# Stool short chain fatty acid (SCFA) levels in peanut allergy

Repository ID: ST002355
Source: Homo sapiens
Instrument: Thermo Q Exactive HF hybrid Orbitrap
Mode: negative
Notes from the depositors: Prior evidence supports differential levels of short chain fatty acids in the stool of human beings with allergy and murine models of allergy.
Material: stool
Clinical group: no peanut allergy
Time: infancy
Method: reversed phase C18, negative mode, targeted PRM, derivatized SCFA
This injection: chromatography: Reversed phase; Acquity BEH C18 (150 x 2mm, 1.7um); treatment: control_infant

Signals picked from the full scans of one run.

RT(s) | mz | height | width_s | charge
378 | 323.014 | 9.9e3 | 5 | -
378 | 151.039 | 9.6e3 | 54 | -
378 | 235.850 | 8.5e3 | 4 | -
378 | 271.001 | 6.6e3 | 4 | -
378 | 320.904 | 6.4e3 | 9 | -
378 | 284.142 | 9.1e3 | 4 | -
378 | 195.924 | 6.9e3 | 32 | -
378 | 292.909 | 5.8e3 | 16 | -
378 | 291.074 | 5.7e3 | 2 | -
379 | 235.990 | 2.5e4 | 8 | -
379 | 207.984 | 8.8e3 | 8 | -
379 | 301.012 | 6.7e3 | 17 | -
379 | 216.870 | 6.2e3 | 10 | -
379 | 219.045 | 6.4e3 | 6 | -
380 | 279.110 | 8.7e3 | 4 | -
380 | 250.047 | 1.0e4 | 3 | -
380 | 378.779 | 6.3e3 | 7 | -
380 | 287.089 | 6.1e3 | 30 | -
380 | 187.894 | 6.0e3 | 4 | -
380 | 155.012 | 5.7e3 | 6 | -
380 | 282.073 | 2.9e4 | 3 | -
380 | 240.911 | 6.2e3 | 26 | -
380 | 235.850 | 7.3e3 | 3 | -
381 | 159.102 | 6.0e3 | 7 | -
381 | 337.116 | 6.4e3 | 3 | -
381 | 263.856 | 6.3e3 | 3 | -
382 | 436.878 | 6.3e3 | 9 | -
382 | 370.887 | 6.0e3 | 12 | -
382 | 195.004 | 5.6e3 | 14 | -
382 | 235.861 | 2.4e4 | 6 | -
382 | 266.079 | 1.8e4 | 3 | -
383 | 174.997 | 9.6e3 | 8 | -
383 | 214.048 | 7.1e3 | 48 | -
383 | 220.036 | 5.8e3 | 2 | -
383 | 308.064 | 5.9e3 | 2 | -
383 | 235.850 | 7.0e3 | 3 | -
383 | 231.029 | 6.2e3 | 12 | -
384 | 166.926 | 8.6e3 | 28 | -
385 | 469.281 | 6.1e3 | 2 | -
385 | 252.026 | 1.3e4 | 5 | -
